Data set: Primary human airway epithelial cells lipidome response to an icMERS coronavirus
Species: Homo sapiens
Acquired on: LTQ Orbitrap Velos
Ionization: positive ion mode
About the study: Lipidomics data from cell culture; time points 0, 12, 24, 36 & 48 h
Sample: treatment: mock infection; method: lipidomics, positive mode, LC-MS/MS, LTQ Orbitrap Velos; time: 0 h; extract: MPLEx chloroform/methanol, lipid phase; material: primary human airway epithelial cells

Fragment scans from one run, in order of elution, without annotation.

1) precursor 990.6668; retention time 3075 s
MZ & norm. int. \\
205.1227 & 0.06 \\
219.1742 & 0.36 \\
323.1488 & 0.07 \\
471.2017 & 1.00 \\
527.2643 & 0.50 \\
563.2278 & 0.25 \\
583.3269 & 0.55 \\
619.2379 & 0.04 \\
619.3064 & 0.07 \\
637.2653 & 0.04 \\
639.3899 & 0.16 \\
675.3568 & 0.08 \\
695.4527 & 0.13 \\
731.4150 & 0.06 \\

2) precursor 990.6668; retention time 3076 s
MZ & norm. int. \\
471.2722 & 0.25 \\
527.3488 & 0.19 \\
563.2906 & 0.07 \\
583.3961 & 0.24 \\
636.4146 & 0.17 \\
637.3027 & 1.00 \\
675.4354 & 0.05 \\
692.0936 & 0.07 \\
693.2688 & 0.94 \\
695.4916 & 0.08 \\
731.5126 & 0.08 \\
748.8213 & 0.14 \\
749.4417 & 0.42 \\
805.5609 & 0.09 \\

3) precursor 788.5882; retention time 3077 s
MZ & norm. int. \\
184.0050 & 1.00 \\
185.0484 & 0.06 \\
186.0838 & 0.03 \\
522.5018 & 0.03 \\
524.4169 & 0.02 \\
601.5106 & 0.05 \\
602.7363 & 0.08 \\
603.5728 & 0.88 \\
604.6321 & 0.02 \\
647.8230 & 0.02 \\
690.6215 & 0.02 \\
730.5880 & 0.57 \\
770.7341 & 0.15 \\
771.6787 & 0.03 \\

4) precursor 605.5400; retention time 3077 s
MZ & norm. int. \\
151.0835 & 0.08 \\
247.1992 & 0.18 \\
248.1750 & 0.16 \\
265.2177 & 0.86 \\
266.2402 & 1.00 \\
267.1989 & 0.36 \\
321.2617 & 0.32 \\
322.2663 & 0.46 \\
323.3217 & 0.23 \\
530.5751 & 0.24 \\
531.5496 & 0.31 \\
548.8406 & 0.08 \\
549.5876 & 0.08 \\
587.5291 & 0.17 \\

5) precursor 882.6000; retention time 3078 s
MZ & norm. int. \\
283.1005 & 0.10 \\
286.9854 & 0.06 \\
558.6526 & 0.07 \\
577.5814 & 1.00 \\
601.6346 & 0.08 \\
621.3175 & 0.07 \\
622.7261 & 0.07 \\
623.6649 & 0.48 \\
647.1310 & 0.06 \\
806.8452 & 0.06 \\
824.6110 & 0.14 \\
847.3734 & 0.07 \\
864.6682 & 0.21 \\
865.6163 & 0.07 \\

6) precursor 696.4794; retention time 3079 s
MZ & norm. int. \\
584.4186 & 0.04 \\
622.5166 & 0.02 \\
639.4402 & 0.06 \\
640.4963 & 0.36 \\
648.5240 & 0.26 \\
679.5004 & 1.00 \\
680.1532 & 0.05 \\

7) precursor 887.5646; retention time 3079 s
MZ & norm. int. \\
95.0860 & 0.05 \\
184.0742 & 0.14 \\
236.8909 & 0.04 \\
276.0642 & 0.04 \\
283.0192 & 1.00 \\
284.0218 & 0.25 \\
285.0236 & 0.22 \\
339.2909 & 0.04 \\
571.5098 & 0.07 \\
603.5245 & 0.05 \\
604.5345 & 0.05 \\
605.5431 & 0.15 \\
627.5340 & 0.45 \\
831.3376 & 0.04 \\

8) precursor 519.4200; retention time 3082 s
MZ & norm. int. \\
264.3150 & 0.12 \\
281.2638 & 0.13 \\
351.8104 & 0.10 \\
352.4250 & 0.08 \\
410.2853 & 0.08 \\
443.4066 & 0.08 \\
445.5235 & 0.09 \\
459.2677 & 0.19 \\
461.3304 & 0.18 \\
463.4895 & 0.17 \\
483.5619 & 0.24 \\
485.4328 & 0.08 \\
501.5209 & 1.00 \\
502.4793 & 0.17 \\

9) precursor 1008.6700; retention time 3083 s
MZ & norm. int. \\
252.2689 & 0.12 \\
253.2722 & 0.08 \\
264.2691 & 1.00 \\
265.2724 & 0.73 \\
266.2754 & 0.16 \\
282.2798 & 0.13 \\
283.2829 & 0.09 \\
503.5023 & 0.05 \\
504.5093 & 0.06 \\
505.5181 & 0.04 \\
506.5213 & 0.05 \\
520.5096 & 0.06 \\
521.5125 & 0.09 \\
522.5165 & 0.09 \\

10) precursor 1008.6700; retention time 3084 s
MZ & norm. int. \\
264.2418 & 0.70 \\
265.2507 & 0.53 \\
266.2453 & 0.12 \\
502.5745 & 0.44 \\
503.5755 & 0.65 \\
504.5661 & 0.65 \\
505.5881 & 0.14 \\
520.5834 & 0.64 \\
521.5825 & 1.00 \\
522.5782 & 0.86 \\
683.6652 & 0.14 \\
684.6489 & 0.23 \\
845.7441 & 0.26 \\
846.7078 & 0.91 \\

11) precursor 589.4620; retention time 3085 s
MZ & norm. int. \\
251.2995 & 0.17 \\
265.2700 & 0.13 \\
327.3452 & 0.21 \\
339.3948 & 0.11 \\
341.4118 & 0.12 \\
353.4100 & 0.10 \\
501.4969 & 0.08 \\
515.5479 & 0.11 \\
529.5332 & 0.09 \\
531.4874 & 0.63 \\
553.5497 & 0.13 \\
570.7437 & 0.27 \\
571.5933 & 1.00 \\
572.3948 & 0.20 \\

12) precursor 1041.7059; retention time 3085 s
MZ & norm. int. \\
520.4423 & 0.19 \\
539.7563 & 0.16 \\
554.6824 & 0.20 \\
591.4714 & 0.15 \\
615.6511 & 0.19 \\
644.7201 & 0.27 \\
715.7272 & 0.22 \\
728.6313 & 0.65 \\
744.1571 & 0.16 \\
825.5940 & 0.18 \\
878.6708 & 0.19 \\
879.5861 & 0.39 \\
1023.9110 & 1.00 \\
1024.9944 & 0.29 \\

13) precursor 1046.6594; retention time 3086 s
MZ & norm. int. \\
884.7451 & 1.00 \\
885.7261 & 0.60 \\

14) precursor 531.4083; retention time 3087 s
MZ & norm. int. \\
111.0624 & 0.08 \\
125.0948 & 0.02 \\
167.1011 & 0.04 \\
185.1409 & 0.04 \\
273.1528 & 0.43 \\
273.8315 & 0.03 \\
291.1571 & 0.32 \\
345.2115 & 1.00 \\
345.8224 & 0.03 \\
363.2685 & 0.02 \\
475.3594 & 0.03 \\
512.6195 & 0.04 \\
513.4318 & 0.61 \\
514.1333 & 0.03 \\

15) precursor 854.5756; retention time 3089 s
MZ & norm. int. \\
265.9033 & 0.05 \\
282.2895 & 0.05 \\
378.7268 & 0.07 \\
610.9097 & 0.11 \\
698.9323 & 0.14 \\
738.5239 & 0.09 \\
760.8726 & 0.05 \\
781.0398 & 0.06 \\
783.7703 & 0.09 \\
796.7181 & 0.12 \\
809.7197 & 0.10 \\
826.6304 & 0.11 \\
836.7350 & 1.00 \\
837.7329 & 0.34 \\

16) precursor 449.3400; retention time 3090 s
MZ & norm. int. \\
141.1058 & 0.21 \\
143.1591 & 0.06 \\
287.7111 & 0.06 \\
290.2923 & 0.40 \\
291.1551 & 0.28 \\
308.2640 & 0.12 \\
309.3238 & 0.21 \\
349.3835 & 0.09 \\
389.4389 & 0.07 \\
391.3980 & 0.16 \\
394.1568 & 0.06 \\
413.4719 & 0.09 \\
431.4365 & 1.00 \\
432.3650 & 0.21 \\

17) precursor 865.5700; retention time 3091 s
MZ & norm. int. \\
522.6577 & 0.09 \\
525.2920 & 0.08 \\
527.2765 & 0.14 \\
582.5011 & 0.10 \\
583.5184 & 0.11 \\
591.6902 & 0.09 \\
604.6039 & 0.11 \\
605.6595 & 0.24 \\
609.4932 & 0.11 \\
734.7281 & 0.29 \\
789.3630 & 0.13 \\
831.2391 & 0.09 \\
847.6635 & 1.00 \\
848.7581 & 0.12 \\

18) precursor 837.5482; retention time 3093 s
MZ & norm. int. \\
463.7949 & 0.20 \\
577.6373 & 0.49 \\
652.6161 & 0.55 \\
683.8361 & 0.14 \\
705.7269 & 0.29 \\
706.7025 & 0.98 \\
735.6903 & 0.16 \\
777.6193 & 0.26 \\
778.7385 & 0.44 \\
779.6543 & 0.37 \\
793.8127 & 0.14 \\
802.6183 & 0.22 \\
819.7115 & 1.00 \\
820.6591 & 0.46 \\

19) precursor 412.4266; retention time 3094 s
MZ & norm. int. \\
301.2505 & 0.11 \\
326.3105 & 0.06 \\
354.4352 & 0.04 \\
356.4077 & 0.05 \\
376.6560 & 0.02 \\
383.4422 & 0.02 \\
394.3976 & 1.00 \\
395.4203 & 0.30 \\

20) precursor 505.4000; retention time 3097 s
MZ & norm. int. \\
250.2918 & 0.09 \\
264.2774 & 0.13 \\
265.2862 & 0.10 \\
266.2727 & 0.29 \\
267.2560 & 0.10 \\
375.4030 & 0.17 \\
401.3980 & 0.09 \\
445.5441 & 0.24 \\
447.3702 & 0.23 \\
463.5310 & 0.16 \\
469.5491 & 0.15 \\
487.4603 & 1.00 \\
488.5842 & 0.15 \\
489.1955 & 0.16 \\

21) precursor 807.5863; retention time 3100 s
MZ & norm. int. \\
98.0519 & 0.05 \\
184.0735 & 1.00 \\
185.0784 & 0.21 \\
185.2103 & 0.05 \\
186.0789 & 0.11 \\
514.6537 & 0.05 \\
525.3329 & 0.05 \\
652.3728 & 0.06 \\
671.6488 & 0.06 \\
734.4725 & 0.06 \\

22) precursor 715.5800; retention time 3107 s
MZ & norm. int. \\
184.0551 & 1.00 \\
532.5891 & 0.02 \\
655.5364 & 0.12 \\
656.5597 & 0.16 \\
697.6700 & 0.20 \\

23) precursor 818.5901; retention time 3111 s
MZ & norm. int. \\
184.1205 & 0.15 \\
562.0880 & 0.16 \\
632.6185 & 0.29 \\
633.6901 & 1.00 \\
677.6090 & 0.09 \\
701.5602 & 0.11 \\
758.5739 & 0.14 \\
759.4653 & 0.14 \\
760.6716 & 0.21 \\
782.7850 & 0.09 \\
784.6799 & 0.11 \\
800.7052 & 0.56 \\
801.6710 & 0.31 \\
809.3082 & 0.10 \\

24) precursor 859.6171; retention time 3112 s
MZ & norm. int. \\
95.0856 & 0.06 \\
97.1014 & 0.02 \\
109.1015 & 0.03 \\
121.1016 & 0.04 \\
135.1174 & 0.03 \\
184.0737 & 0.18 \\
203.0524 & 0.05 \\
265.0089 & 0.06 \\
283.0196 & 1.00 \\
577.5206 & 0.12 \\

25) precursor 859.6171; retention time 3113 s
MZ & norm. int. \\
265.0807 & 0.04 \\
282.9956 & 1.00 \\
413.3911 & 0.03 \\
469.3993 & 0.03 \\
495.3685 & 0.14 \\
521.4274 & 0.12 \\
577.5856 & 0.41 \\
599.6487 & 0.52 \\
617.5966 & 0.04 \\
674.8174 & 0.07 \\
700.4841 & 0.03 \\
728.6708 & 0.08 \\
824.4894 & 0.03 \\
841.7012 & 0.20 \\

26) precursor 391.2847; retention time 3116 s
MZ & norm. int. \\
113.1035 & 0.31 \\
148.9531 & 0.81 \\
166.9560 & 0.19 \\
261.0835 & 0.13 \\
279.0966 & 1.00 \\
373.3448 & 0.09 \\

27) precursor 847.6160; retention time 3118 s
MZ & norm. int. \\
481.3860 & 0.08 \\
483.4663 & 0.03 \\
487.5192 & 0.02 \\
495.4119 & 0.10 \\
503.5529 & 0.03 \\
509.5049 & 0.09 \\
662.8284 & 0.11 \\
730.6588 & 1.00 \\
789.6791 & 0.04 \\
829.6958 & 0.17 \\

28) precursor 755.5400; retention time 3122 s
MZ & norm. int. \\
184.0026 & 1.00 \\
184.9828 & 0.15 \\
572.6113 & 0.02 \\
695.6418 & 0.05 \\
696.5485 & 0.14 \\
737.6769 & 0.04 \\

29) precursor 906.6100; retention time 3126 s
MZ & norm. int. \\
287.0305 & 1.00 \\
355.2156 & 0.20 \\
429.1432 & 0.48 \\
554.8054 & 0.13 \\
582.6824 & 0.62 \\
603.5870 & 0.15 \\
646.6919 & 0.14 \\
789.6954 & 0.13 \\
844.7360 & 0.13 \\
846.9890 & 0.14 \\
848.6145 & 0.32 \\
871.5334 & 0.17 \\
888.8044 & 0.37 \\
889.6669 & 0.32 \\

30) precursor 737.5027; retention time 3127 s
MZ & norm. int. \\
125.0007 & 0.07 \\
143.9350 & 0.05 \\
146.9819 & 0.09 \\
184.0735 & 1.00 \\
185.0769 & 0.17 \\
186.0774 & 0.12 \\
238.9054 & 0.05 \\
249.8488 & 0.05 \\
278.9776 & 0.05 \\
410.0546 & 0.06 \\
554.4901 & 0.20 \\
615.8951 & 0.05 \\
639.4391 & 0.15 \\
699.3373 & 0.04 \\

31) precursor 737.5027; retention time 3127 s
MZ & norm. int. \\
184.0470 & 0.19 \\
551.5306 & 0.04 \\
552.5532 & 0.29 \\
578.6833 & 0.04 \\
596.5874 & 0.34 \\
639.4822 & 0.26 \\
661.5546 & 0.04 \\
677.6621 & 0.08 \\
678.5555 & 1.00 \\
679.4742 & 0.64 \\
701.8350 & 0.03 \\
718.7122 & 0.06 \\
719.6147 & 0.21 \\
720.6031 & 0.11 \\

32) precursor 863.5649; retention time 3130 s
MZ & norm. int. \\
339.3440 & 0.46 \\
353.3543 & 0.54 \\
603.6442 & 0.39 \\
604.6133 & 0.67 \\
679.7390 & 0.17 \\
732.6121 & 0.27 \\
733.7977 & 0.29 \\
763.5658 & 0.18 \\
788.7312 & 0.22 \\
805.8501 & 0.27 \\
806.8647 & 0.29 \\
828.6526 & 0.13 \\
846.8004 & 1.00 \\
847.8104 & 0.31 \\

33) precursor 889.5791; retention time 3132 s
MZ & norm. int. \\
525.2771 & 0.09 \\
581.3173 & 0.15 \\
605.2384 & 0.08 \\
607.2697 & 0.08 \\
627.6373 & 0.09 \\
628.7020 & 0.13 \\
629.6996 & 1.00 \\
647.6516 & 0.15 \\
757.8059 & 0.17 \\
758.7301 & 0.42 \\
813.7917 & 0.14 \\
831.7283 & 0.14 \\
871.5535 & 0.45 \\
872.6073 & 0.09 \\

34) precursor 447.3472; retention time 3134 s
MZ & norm. int. \\
85.1032 & 0.20 \\
99.0966 & 0.15 \\
141.1393 & 0.64 \\
149.0426 & 0.05 \\
289.0895 & 1.00 \\
289.7495 & 0.04 \\
307.1966 & 0.30 \\
431.1212 & 0.05 \\

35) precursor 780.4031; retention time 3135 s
MZ & norm. int. \\
184.0143 & 1.00 \\
596.6189 & 0.05 \\
597.6070 & 0.03 \\
647.5433 & 0.03 \\
679.4832 & 0.08 \\
680.5760 & 0.03 \\
681.6022 & 0.03 \\
719.6780 & 0.03 \\
720.6111 & 0.24 \\
721.6172 & 0.19 \\
734.4719 & 0.04 \\
762.7725 & 0.04 \\
763.5924 & 0.02 \\

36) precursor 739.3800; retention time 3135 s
MZ & norm. int. \\
106.9066 & 0.21 \\
109.1029 & 0.16 \\
112.9164 & 0.15 \\
155.0101 & 0.29 \\
184.0738 & 1.00 \\
185.0791 & 0.22 \\
211.0363 & 0.19 \\
266.9984 & 0.15 \\
267.0376 & 0.20 \\
274.3107 & 0.16 \\
323.7133 & 0.19 \\
367.0265 & 0.17 \\
380.4061 & 0.16 \\
425.0308 & 0.17 \\

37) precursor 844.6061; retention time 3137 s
MZ & norm. int. \\
184.0734 & 0.19 \\
252.2688 & 0.11 \\
264.2689 & 1.00 \\
282.2795 & 0.10 \\
490.4984 & 0.03 \\
502.4982 & 0.05 \\
504.5140 & 0.05 \\
520.5102 & 0.10 \\

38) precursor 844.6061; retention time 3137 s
MZ & norm. int. \\
184.0896 & 0.04 \\
247.2452 & 0.02 \\
264.3049 & 0.69 \\
490.5932 & 0.06 \\
502.5445 & 0.89 \\
504.5674 & 0.12 \\
520.5758 & 1.00 \\
562.3229 & 0.09 \\
603.6320 & 0.04 \\
659.7001 & 0.76 \\
660.4601 & 0.02 \\
682.6620 & 0.44 \\
759.6577 & 0.06 \\
826.7883 & 0.11 \\

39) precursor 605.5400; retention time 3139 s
MZ & norm. int. \\
247.3010 & 0.04 \\
264.3303 & 0.03 \\
265.2813 & 0.14 \\
266.2677 & 0.11 \\
267.2903 & 0.07 \\
320.3073 & 0.05 \\
322.3251 & 0.04 \\
342.3514 & 0.03 \\
493.3615 & 0.03 \\
530.6510 & 0.04 \\
531.5906 & 0.08 \\
549.4077 & 1.00 \\
550.3267 & 0.08 \\
587.5621 & 0.06 \\

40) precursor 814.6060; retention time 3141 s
MZ & norm. int. \\
184.0021 & 0.85 \\
184.9526 & 0.06 \\
532.4662 & 0.03 \\
627.5623 & 0.07 \\
628.6549 & 0.09 \\
629.5930 & 1.00 \\
630.2053 & 0.05 \\
642.6538 & 0.04 \\
673.6525 & 0.04 \\
756.2335 & 0.09 \\
756.8835 & 0.04 \\
779.2546 & 0.03 \\
796.5868 & 0.21 \\
797.7656 & 0.04 \\

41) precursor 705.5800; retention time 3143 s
MZ & norm. int. \\
184.0973 & 1.00 \\
185.0732 & 0.25 \\
186.0851 & 0.10 \\
686.6606 & 0.04 \\
687.7050 & 0.13 \\

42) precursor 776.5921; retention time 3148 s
MZ & norm. int. \\
184.0108 & 0.60 \\
498.5024 & 0.02 \\
522.5334 & 0.03 \\
556.7126 & 0.28 \\
577.6393 & 0.11 \\
591.6716 & 0.25 \\
593.5697 & 0.08 \\
716.8029 & 0.03 \\
717.6523 & 0.37 \\
718.6676 & 1.00 \\
758.7478 & 0.13 \\
759.7228 & 0.09 \\

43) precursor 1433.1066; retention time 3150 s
MZ & norm. int. \\
703.6648 & 0.54 \\
717.7435 & 0.03 \\
730.6217 & 0.76 \\
744.6621 & 0.08 \\
913.7249 & 1.00 \\

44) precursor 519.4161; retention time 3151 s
MZ & norm. int. \\
281.0086 & 0.03 \\
388.4251 & 0.05 \\
415.3153 & 0.06 \\
441.4731 & 0.05 \\
443.4139 & 0.05 \\
459.4610 & 0.06 \\
461.4579 & 0.10 \\
473.5449 & 0.07 \\
483.5401 & 0.11 \\
484.3685 & 0.04 \\
501.5020 & 1.00 \\
502.4861 & 0.19 \\
503.1911 & 0.10 \\
510.7469 & 0.08 \\

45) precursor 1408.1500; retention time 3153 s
MZ & norm. int. \\
686.7128 & 0.04 \\
687.7903 & 0.03 \\
703.6461 & 0.58 \\
704.6672 & 1.00 \\
705.6744 & 0.51 \\
717.7921 & 0.03 \\
718.7166 & 0.04 \\
719.7446 & 0.02 \\
886.1689 & 0.03 \\
886.8330 & 0.29 \\
887.7606 & 0.73 \\
888.7333 & 0.51 \\

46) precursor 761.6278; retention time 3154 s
MZ & norm. int. \\
95.0856 & 0.06 \\
109.1012 & 0.03 \\
121.1021 & 0.03 \\
123.1176 & 0.03 \\
184.0735 & 1.00 \\
185.0774 & 0.16 \\
186.0782 & 0.06 \\
339.2903 & 0.02 \\
341.3043 & 0.02 \\
577.5188 & 0.38 \\

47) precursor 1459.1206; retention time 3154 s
MZ & norm. int. \\
703.5927 & 0.51 \\
717.6333 & 0.04 \\
756.6025 & 0.74 \\
770.5944 & 0.08 \\
886.8481 & 0.02 \\
939.6735 & 1.00 \\
940.5280 & 0.03 \\

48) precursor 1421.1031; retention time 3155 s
MZ & norm. int. \\
685.6331 & 0.02 \\
703.6509 & 0.63 \\
717.8210 & 0.06 \\
718.6242 & 0.71 \\
719.3748 & 0.04 \\
732.6277 & 0.08 \\
901.0580 & 0.09 \\
901.7152 & 1.00 \\
902.6030 & 0.02 \\

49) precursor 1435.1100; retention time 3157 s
MZ & norm. int. \\
686.8942 & 0.02 \\
703.6284 & 0.38 \\
704.6719 & 0.59 \\
705.6581 & 0.26 \\
718.7486 & 0.03 \\
730.5906 & 0.45 \\
731.6094 & 0.82 \\
732.6055 & 0.43 \\
744.7314 & 0.05 \\
745.7204 & 0.07 \\
746.7253 & 0.03 \\
913.6919 & 0.49 \\
914.7087 & 1.00 \\
915.7030 & 0.80 \\

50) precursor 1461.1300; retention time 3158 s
MZ & norm. int. \\
703.6237 & 0.40 \\
704.6641 & 0.49 \\
705.6616 & 0.21 \\
730.6234 & 0.12 \\
731.5973 & 0.10 \\
756.6066 & 0.50 \\
757.6464 & 0.71 \\
758.6466 & 0.43 \\
770.7487 & 0.06 \\
771.7302 & 0.07 \\
772.7081 & 0.06 \\
939.7135 & 0.46 \\
940.6931 & 1.00 \\
941.7031 & 0.74 \\

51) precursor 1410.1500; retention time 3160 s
MZ & norm. int. \\
98.9844 & 0.02 \\
125.0000 & 0.06 \\
184.0734 & 1.00 \\
185.0771 & 0.23 \\
186.0777 & 0.12 \\

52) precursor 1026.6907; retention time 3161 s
MZ & norm. int. \\
522.5779 & 0.15 \\
539.5632 & 0.03 \\
540.5775 & 1.00 \\
541.4199 & 0.02 \\
702.6613 & 0.17 \\
759.7010 & 0.03 \\
864.7123 & 0.41 \\
865.3883 & 0.03 \\
1008.7900 & 0.31 \\

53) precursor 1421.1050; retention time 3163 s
MZ & norm. int. \\
703.6483 & 0.36 \\
704.6739 & 0.65 \\
705.6870 & 0.32 \\
718.5637 & 0.55 \\
719.6177 & 0.80 \\
720.6081 & 0.40 \\
732.6319 & 0.05 \\
733.6813 & 0.09 \\
734.6917 & 0.04 \\
887.7531 & 0.03 \\
901.0354 & 0.04 \\
901.7335 & 0.47 \\
902.7314 & 1.00 \\
903.6960 & 0.65 \\

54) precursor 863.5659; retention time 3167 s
MZ & norm. int. \\
520.6258 & 0.10 \\
521.5878 & 0.22 \\
539.6562 & 0.05 \\
603.6704 & 0.15 \\
678.9095 & 0.03 \\
718.6224 & 0.05 \\
731.5266 & 0.17 \\
732.6990 & 0.52 \\
746.7120 & 0.03 \\
805.6323 & 0.05 \\
827.7720 & 0.03 \\
828.8962 & 0.04 \\
845.6855 & 1.00 \\
846.7422 & 0.08 \\

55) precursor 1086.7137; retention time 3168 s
MZ & norm. int. \\
582.6653 & 0.15 \\
600.6152 & 1.00 \\
603.7531 & 0.05 \\
703.7509 & 0.81 \\
704.7451 & 0.12 \\
722.7858 & 0.09 \\
726.8884 & 0.04 \\
762.7601 & 0.12 \\
826.8719 & 0.24 \\
827.7671 & 0.05 \\
924.8016 & 0.36 \\
988.7295 & 0.03 \\
1068.9402 & 0.12 \\
1077.8278 & 0.07 \\

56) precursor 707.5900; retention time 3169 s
MZ & norm. int. \\
124.9999 & 0.04 \\
184.0735 & 1.00 \\
185.0772 & 0.37 \\
186.0779 & 0.40 \\
187.0816 & 0.10 \\

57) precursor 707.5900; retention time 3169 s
MZ & norm. int. \\
184.0530 & 1.00 \\
185.0261 & 0.49 \\
186.0717 & 0.54 \\
187.0524 & 0.17 \\
188.0278 & 0.04 \\
689.6656 & 0.26 \\

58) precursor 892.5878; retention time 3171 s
MZ & norm. int. \\
468.6602 & 0.12 \\
625.9242 & 0.10 \\
632.7644 & 0.36 \\
704.9901 & 0.12 \\
760.8704 & 0.16 \\
761.8079 & 1.00 \\
762.4551 & 0.10 \\
816.6545 & 0.10 \\
832.5685 & 0.15 \\
842.7404 & 0.12 \\
848.5455 & 0.10 \\
856.7598 & 0.10 \\
874.6881 & 0.58 \\
875.7908 & 0.22 \\

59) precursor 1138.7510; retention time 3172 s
MZ & norm. int. \\
563.3589 & 0.27 \\
619.4529 & 0.27 \\
675.4946 & 0.41 \\
728.3567 & 0.13 \\
729.3583 & 0.98 \\
731.5168 & 0.87 \\
784.7827 & 0.29 \\
785.4445 & 1.00 \\
787.6001 & 0.14 \\
840.1824 & 0.13 \\
841.3710 & 0.97 \\
843.6482 & 0.11 \\
896.8215 & 0.15 \\
897.6223 & 0.29 \\

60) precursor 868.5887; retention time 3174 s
MZ & norm. int. \\
183.9829 & 0.21 \\
255.3113 & 0.33 \\
534.8811 & 0.18 \\
564.8728 & 0.18 \\
608.6124 & 0.33 \\
677.4449 & 0.32 \\
683.7078 & 0.53 \\
736.5615 & 0.24 \\
755.5897 & 0.46 \\
809.8145 & 0.29 \\
810.7948 & 0.28 \\
833.6736 & 0.22 \\
850.7740 & 1.00 \\
851.8740 & 0.26 \\
